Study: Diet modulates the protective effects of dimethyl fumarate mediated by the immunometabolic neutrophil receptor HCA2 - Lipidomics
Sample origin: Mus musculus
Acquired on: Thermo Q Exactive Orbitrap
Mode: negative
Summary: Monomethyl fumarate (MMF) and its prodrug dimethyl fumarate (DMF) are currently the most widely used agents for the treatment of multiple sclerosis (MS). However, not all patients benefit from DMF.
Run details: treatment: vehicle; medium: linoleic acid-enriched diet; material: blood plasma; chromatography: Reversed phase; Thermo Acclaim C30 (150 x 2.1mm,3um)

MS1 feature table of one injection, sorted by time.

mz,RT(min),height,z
1604.867,13.85,8.8e5,1
1469.395,13.85,3.7e5,-
754.579,13.85,3.6e5,1
1672.857,13.85,3.4e5,1
870.669,13.85,3.3e5,1
816.616,13.85,2.7e5,-
1537.382,13.85,2.3e5,-
1503.388,13.85,2.2e5,-
682.602,13.85,2.1e5,1
1074.822,13.85,1.6e5,-
2282.510,13.85,1.3e5,1
1571.880,13.85,1.2e5,-
1387.872,13.85,1.2e5,1
1550.895,13.85,1.1e5,1
2268.549,13.85,9.2e4,-
2351.503,13.85,8.9e4,-
926.918,13.85,8.3e4,2
1618.887,13.85,7.8e4,-
2419.485,13.85,7.5e4,-
822.569,13.85,7.2e4,-
892.923,13.85,6.9e4,2
994.905,13.85,5.7e4,-
960.912,13.85,5.4e4,2
1808.836,13.85,5.3e4,1
672.573,13.85,4.7e4,-
1125.568,13.85,4.4e4,-
887.691,13.85,4.4e4,-
989.594,13.85,4.2e4,-
956.670,13.91,7.7e5,1
878.652,13.91,7.3e5,1
610.580,13.91,7.2e5,1
932.708,13.91,5.4e5,1
905.672,13.91,4.7e5,1
656.586,13.91,4.5e5,1
1008.722,13.91,2.5e5,1
1136.861,13.91,2.3e5,-
1024.658,13.91,1.8e5,1
962.718,13.91,1.3e5,1
1740.845,13.91,1.2e5,1
646.558,13.91,1.1e5,-
